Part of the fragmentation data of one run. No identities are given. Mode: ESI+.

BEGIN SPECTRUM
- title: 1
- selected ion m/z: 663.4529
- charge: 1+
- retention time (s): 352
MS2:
55.028	3
57.071	25
251.046	4
303.316	4
327.078	44
383.140	52
439.203	65
495.266	100
551.328	39
607.385	6
END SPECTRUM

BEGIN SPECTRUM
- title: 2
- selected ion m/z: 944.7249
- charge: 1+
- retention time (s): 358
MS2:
327.077	23
383.140	45
439.203	63
495.265	100
551.328	52
607.390	28
663.454	6
END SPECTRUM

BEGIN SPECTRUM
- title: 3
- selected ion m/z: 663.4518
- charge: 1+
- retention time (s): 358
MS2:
55.028	4
57.071	24
251.046	4
327.078	42
383.140	52
439.203	61
495.265	100
551.328	39
607.390	8
663.452	5
END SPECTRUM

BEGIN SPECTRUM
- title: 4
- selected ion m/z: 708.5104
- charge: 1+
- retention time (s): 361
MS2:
55.028	3
57.070	17
303.327	4
327.077	25
383.140	42
439.203	65
495.265	100
551.327	59
607.390	36
663.450	8
END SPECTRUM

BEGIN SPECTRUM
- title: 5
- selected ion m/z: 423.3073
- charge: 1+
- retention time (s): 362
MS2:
57.071	41
97.018	6
139.866	5
185.981	7
303.329	12
363.286	35
367.234	6
423.307	100
END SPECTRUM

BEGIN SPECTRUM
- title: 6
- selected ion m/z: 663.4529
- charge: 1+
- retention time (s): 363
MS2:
55.028	4
57.070	29
147.117	3
251.047	4
327.077	46
383.140	54
439.202	66
495.265	100
551.327	36
607.390	7
END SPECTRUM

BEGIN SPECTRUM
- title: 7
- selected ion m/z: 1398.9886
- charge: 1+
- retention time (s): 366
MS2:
303.338	3
327.077	14
383.140	32
439.203	62
495.265	100
551.237	3
551.328	51
607.390	48
663.452	38
736.531	3
END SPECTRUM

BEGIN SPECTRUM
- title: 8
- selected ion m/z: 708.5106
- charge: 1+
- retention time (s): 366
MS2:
55.028	4
57.070	17
251.045	2
327.077	23
383.140	46
439.203	64
495.265	100
551.328	53
607.390	30
663.453	6
END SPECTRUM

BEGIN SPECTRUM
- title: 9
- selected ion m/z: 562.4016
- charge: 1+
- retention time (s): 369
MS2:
57.071	11
74.097	100
225.064	2
265.063	2
321.124	4
377.187	10
433.249	17
489.310	12
END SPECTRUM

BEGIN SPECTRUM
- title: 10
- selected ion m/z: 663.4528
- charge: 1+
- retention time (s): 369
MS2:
55.028	4
57.071	31
147.117	3
251.046	4
327.078	52
383.140	61
439.203	71
495.265	100
551.328	35
607.390	8
END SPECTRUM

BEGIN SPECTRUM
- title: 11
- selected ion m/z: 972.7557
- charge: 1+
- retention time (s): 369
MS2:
327.078	23
383.140	41
439.203	60
495.265	100
551.328	53
607.390	27
663.453	5
END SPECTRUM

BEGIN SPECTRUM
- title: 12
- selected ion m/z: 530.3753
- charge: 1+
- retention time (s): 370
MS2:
57.071	10
74.097	100
289.098	3
345.161	11
401.223	31
457.286	7
END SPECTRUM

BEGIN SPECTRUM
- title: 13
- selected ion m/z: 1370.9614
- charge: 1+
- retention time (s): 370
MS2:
383.140	32
439.203	59
495.265	100
496.269	51
551.328	48
552.330	30
607.391	39
608.393	32
663.453	27
664.455	22
END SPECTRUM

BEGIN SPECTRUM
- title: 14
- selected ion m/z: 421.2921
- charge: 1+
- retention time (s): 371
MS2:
57.071	8
147.116	5
179.031	11
197.042	10
265.177	37
303.325	10
309.165	43
309.199	5
365.259	11
421.289	100
END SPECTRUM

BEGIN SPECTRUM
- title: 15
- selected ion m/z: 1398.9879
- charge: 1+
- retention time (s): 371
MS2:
327.079	11
383.141	32
407.794	2
439.202	61
495.265	100
495.327	3
551.327	54
607.390	49
663.452	36
736.538	3
END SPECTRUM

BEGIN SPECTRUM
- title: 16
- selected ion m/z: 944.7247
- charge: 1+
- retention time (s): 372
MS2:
225.063	7
282.278	6
327.078	28
383.140	47
439.204	57
495.264	100
509.240	5
551.329	48
607.388	24
663.457	5
END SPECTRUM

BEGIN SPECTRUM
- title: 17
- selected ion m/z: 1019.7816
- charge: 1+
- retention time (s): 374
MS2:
225.066	6
327.079	17
383.141	38
423.226	4
439.143	5
439.203	59
495.266	100
551.328	47
607.393	29
663.450	11
END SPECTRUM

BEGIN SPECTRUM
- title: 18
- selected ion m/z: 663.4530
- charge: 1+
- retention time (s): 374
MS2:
55.028	4
57.071	24
147.117	2
251.047	3
327.078	41
383.140	53
439.203	67
495.265	100
551.328	35
607.390	9
END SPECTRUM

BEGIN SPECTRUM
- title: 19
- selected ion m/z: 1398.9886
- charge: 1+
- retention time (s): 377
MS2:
218.978	11
219.004	21
303.327	9
327.078	13
383.141	30
439.203	56
495.266	100
551.327	60
607.391	61
663.452	60
END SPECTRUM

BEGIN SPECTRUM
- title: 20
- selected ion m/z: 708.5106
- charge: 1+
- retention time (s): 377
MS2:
55.028	4
57.071	18
327.077	23
383.140	40
439.203	62
495.265	100
551.328	55
607.390	33
663.453	8
END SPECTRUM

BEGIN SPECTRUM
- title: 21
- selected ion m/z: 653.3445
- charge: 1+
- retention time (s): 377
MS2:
74.097	13
84.912	5
118.836	5
127.113	6
303.337	11
319.102	5
489.254	6
653.343	100
END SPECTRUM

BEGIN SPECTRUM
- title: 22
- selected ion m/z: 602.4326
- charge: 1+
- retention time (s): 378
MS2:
57.071	14
74.097	100
211.051	3
220.022	5
305.094	8
361.155	10
417.219	17
473.282	9
529.341	4
END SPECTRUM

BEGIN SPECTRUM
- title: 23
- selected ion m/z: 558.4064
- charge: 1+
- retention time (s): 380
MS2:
57.071	11
74.097	100
86.097	2
317.130	6
373.192	11
429.254	20
485.318	6
END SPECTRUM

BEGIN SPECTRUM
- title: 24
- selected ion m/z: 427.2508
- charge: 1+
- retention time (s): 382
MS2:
197.011	24
198.991	21
213.006	34
214.986	60
229.001	100
232.996	28
247.012	33
265.074	24
281.069	22
427.251	59
END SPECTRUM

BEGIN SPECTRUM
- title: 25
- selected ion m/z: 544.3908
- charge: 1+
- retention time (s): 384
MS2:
57.070	8
74.097	4
150.879	2
225.136	3
275.082	7
331.112	2
331.146	33
387.207	62
443.271	100
499.332	26
END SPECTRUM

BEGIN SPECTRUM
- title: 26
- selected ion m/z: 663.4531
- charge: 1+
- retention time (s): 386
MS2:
55.028	4
57.071	30
327.078	43
383.140	59
439.203	73
495.265	100
495.350	4
551.328	34
607.387	7
663.454	5
END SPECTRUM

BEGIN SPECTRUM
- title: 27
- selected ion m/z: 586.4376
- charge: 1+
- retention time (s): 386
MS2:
57.070	12
74.097	100
289.098	3
345.161	11
401.223	18
457.286	39
513.348	14
END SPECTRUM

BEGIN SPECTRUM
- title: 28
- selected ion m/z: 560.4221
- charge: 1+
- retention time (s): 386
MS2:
57.071	13
74.097	100
263.082	6
319.145	15
375.208	32
431.270	13
487.330	5
END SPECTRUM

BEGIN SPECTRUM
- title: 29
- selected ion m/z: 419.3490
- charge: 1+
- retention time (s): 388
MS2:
57.070	24
71.086	41
83.011	15
85.102	19
149.023	27
251.047	5
303.340	3
307.109	3
359.329	4
419.349	100
END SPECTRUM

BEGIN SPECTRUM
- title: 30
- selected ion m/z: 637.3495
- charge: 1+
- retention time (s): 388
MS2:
74.097	9
96.952	5
146.158	5
303.329	11
630.047	5
637.348	100
END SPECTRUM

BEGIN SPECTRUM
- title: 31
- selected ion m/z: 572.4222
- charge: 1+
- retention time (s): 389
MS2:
57.070	12
74.097	100
79.055	4
297.895	5
331.144	9
387.207	18
443.269	27
495.012	4
499.332	20
532.299	4
END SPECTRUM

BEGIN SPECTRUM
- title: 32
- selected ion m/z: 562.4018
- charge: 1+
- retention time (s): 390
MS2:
57.071	14
74.097	100
170.891	5
219.208	12
219.234	10
250.134	4
303.334	7
377.186	8
433.250	28
489.309	14
END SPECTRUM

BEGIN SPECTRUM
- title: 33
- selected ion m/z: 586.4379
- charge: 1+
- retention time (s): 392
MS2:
57.071	17
74.097	100
245.216	2
289.097	8
303.320	4
345.160	20
401.224	35
457.285	30
511.351	2
513.350	10
END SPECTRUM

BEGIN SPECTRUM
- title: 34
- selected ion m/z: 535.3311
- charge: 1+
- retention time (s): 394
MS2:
61.068	4
124.010	5
133.065	13
219.072	12
219.098	13
303.312	9
303.347	5
384.346	5
414.667	4
535.329	100
END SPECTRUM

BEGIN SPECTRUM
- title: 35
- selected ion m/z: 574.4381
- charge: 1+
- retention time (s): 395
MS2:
57.070	17
74.097	100
155.013	3
277.097	6
327.249	4
333.159	15
389.223	43
393.705	3
445.287	51
501.349	43
END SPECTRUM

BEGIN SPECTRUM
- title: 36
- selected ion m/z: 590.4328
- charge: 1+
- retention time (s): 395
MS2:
57.071	13
74.097	100
251.047	9
307.109	10
363.172	18
419.234	7
475.296	2
END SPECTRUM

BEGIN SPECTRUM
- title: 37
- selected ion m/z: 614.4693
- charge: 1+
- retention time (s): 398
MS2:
57.071	15
74.097	100
317.130	4
373.192	17
429.255	31
485.318	47
541.380	16
END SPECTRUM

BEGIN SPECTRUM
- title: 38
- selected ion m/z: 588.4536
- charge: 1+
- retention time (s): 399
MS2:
57.071	13
74.097	100
291.114	10
347.177	20
403.239	42
459.301	17
515.365	6
END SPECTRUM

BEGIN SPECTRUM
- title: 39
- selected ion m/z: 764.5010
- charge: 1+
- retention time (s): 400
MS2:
57.071	23
74.097	100
163.076	13
191.107	12
219.138	24
224.108	3
224.128	3
361.157	4
587.800	3
702.662	3
END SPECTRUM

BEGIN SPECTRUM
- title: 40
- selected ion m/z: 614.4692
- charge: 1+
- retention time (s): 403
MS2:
57.071	15
74.097	100
150.908	3
225.194	3
282.867	4
317.129	4
373.190	18
429.254	40
485.317	53
541.384	16
END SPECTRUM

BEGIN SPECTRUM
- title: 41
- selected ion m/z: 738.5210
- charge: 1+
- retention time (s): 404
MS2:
57.071	19
74.097	100
75.100	2
367.109	9
423.172	14
479.234	20
535.297	23
591.359	20
647.422	36
END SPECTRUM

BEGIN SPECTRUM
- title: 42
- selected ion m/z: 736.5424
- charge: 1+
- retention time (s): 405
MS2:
57.071	13
74.097	100
218.983	5
383.140	4
439.203	6
495.265	12
551.330	14
607.391	9
663.449	5
END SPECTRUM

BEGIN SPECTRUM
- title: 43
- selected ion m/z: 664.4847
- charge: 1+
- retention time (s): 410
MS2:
57.071	22
74.097	75
367.146	22
423.206	36
479.270	100
496.269	24
535.331	42
552.331	38
591.395	15
608.392	15
END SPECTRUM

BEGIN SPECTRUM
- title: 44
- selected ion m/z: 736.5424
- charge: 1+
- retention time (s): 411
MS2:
57.071	14
74.097	100
289.098	2
345.160	5
383.139	3
439.201	7
495.266	20
551.328	32
607.391	19
663.453	14
END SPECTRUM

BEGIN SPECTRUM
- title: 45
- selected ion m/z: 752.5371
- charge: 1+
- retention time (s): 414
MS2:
57.071	16
74.097	100
303.328	4
381.121	2
437.185	7
493.245	7
549.310	7
567.320	3
605.370	7
661.432	8
END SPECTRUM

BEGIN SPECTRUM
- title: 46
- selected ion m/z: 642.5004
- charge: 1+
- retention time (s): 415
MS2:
57.071	16
74.097	100
107.918	6
157.821	6
225.050	10
401.222	17
407.961	6
457.286	37
513.347	53
569.408	20
END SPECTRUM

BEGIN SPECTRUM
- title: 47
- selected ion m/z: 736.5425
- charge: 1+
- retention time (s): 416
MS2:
57.070	17
74.097	100
327.079	3
345.159	2
383.139	3
439.204	9
495.264	18
551.328	24
607.390	16
663.453	11
END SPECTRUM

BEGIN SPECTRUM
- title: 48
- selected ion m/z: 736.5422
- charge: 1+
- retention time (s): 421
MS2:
57.070	11
74.097	100
219.833	6
303.330	6
383.140	5
439.203	5
495.264	11
499.310	6
551.322	11
607.387	7
END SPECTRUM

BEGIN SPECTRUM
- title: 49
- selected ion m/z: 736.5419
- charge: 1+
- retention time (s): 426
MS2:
57.070	14
74.097	100
225.030	3
383.139	5
393.420	2
439.199	6
495.262	9
499.310	24
551.325	6
607.393	6
END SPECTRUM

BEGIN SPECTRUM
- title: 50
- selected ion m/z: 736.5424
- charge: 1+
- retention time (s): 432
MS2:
57.070	15
74.097	100
225.034	4
327.079	4
383.139	5
455.360	5
495.265	11
499.310	5
551.327	7
607.383	5
END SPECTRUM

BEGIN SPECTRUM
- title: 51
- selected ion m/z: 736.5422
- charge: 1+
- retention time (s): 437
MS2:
57.071	13
74.097	100
303.333	3
383.136	3
439.200	8
495.266	14
551.326	10
607.391	10
663.451	3
END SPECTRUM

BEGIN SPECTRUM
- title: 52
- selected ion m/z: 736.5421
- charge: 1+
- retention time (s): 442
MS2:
57.070	17
74.097	100
102.020	4
303.314	6
310.910	4
364.155	5
383.139	5
439.201	6
495.263	14
551.325	6
END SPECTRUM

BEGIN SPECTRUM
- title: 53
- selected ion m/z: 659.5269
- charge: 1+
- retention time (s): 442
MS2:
57.070	13
74.097	55
250.062	3
282.161	3
306.125	15
362.187	31
418.250	49
474.312	100
530.375	46
586.437	21
END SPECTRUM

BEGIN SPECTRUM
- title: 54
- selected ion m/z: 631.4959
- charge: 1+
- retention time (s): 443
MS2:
57.070	12
74.097	27
211.152	6
293.127	52
306.124	16
362.186	36
418.250	50
474.313	100
530.376	45
586.432	16
END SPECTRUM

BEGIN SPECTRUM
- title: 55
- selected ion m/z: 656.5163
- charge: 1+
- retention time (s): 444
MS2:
57.070	17
74.097	83
240.944	6
359.177	12
415.238	43
471.301	100
527.364	47
583.423	11
END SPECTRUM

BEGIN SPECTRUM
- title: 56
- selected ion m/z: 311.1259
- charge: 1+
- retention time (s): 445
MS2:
52.423	3
77.495	3
142.938	100
218.681	16
218.707	6
303.332	5
311.126	45
END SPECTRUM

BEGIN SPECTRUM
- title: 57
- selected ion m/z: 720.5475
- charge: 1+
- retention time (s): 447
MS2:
57.070	13
74.097	50
104.946	3
367.144	5
403.240	5
423.207	12
479.270	37
535.333	100
591.395	49
647.460	27
END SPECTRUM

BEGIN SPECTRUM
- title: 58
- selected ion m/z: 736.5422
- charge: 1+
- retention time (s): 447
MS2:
57.071	15
71.939	3
74.097	100
383.137	4
399.034	3
434.332	2
439.204	7
495.264	10
551.325	4
607.385	3
END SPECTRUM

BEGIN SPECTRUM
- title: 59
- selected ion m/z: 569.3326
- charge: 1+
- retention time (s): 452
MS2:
240.983	78
254.962	100
254.999	24
256.979	51
258.994	17
272.973	17
274.988	34
323.061	71
339.056	21
405.139	56
END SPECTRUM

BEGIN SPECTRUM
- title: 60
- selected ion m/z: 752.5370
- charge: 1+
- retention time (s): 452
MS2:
57.071	25
74.097	100
149.096	16
225.038	8
363.170	8
399.129	9
455.197	9
511.257	12
567.325	7
711.375	14
END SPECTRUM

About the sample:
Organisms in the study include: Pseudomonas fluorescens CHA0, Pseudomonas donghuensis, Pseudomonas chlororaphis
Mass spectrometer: Q Exactive HF
Preparation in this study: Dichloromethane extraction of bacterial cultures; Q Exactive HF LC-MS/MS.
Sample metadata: extract: dichloromethane
Study: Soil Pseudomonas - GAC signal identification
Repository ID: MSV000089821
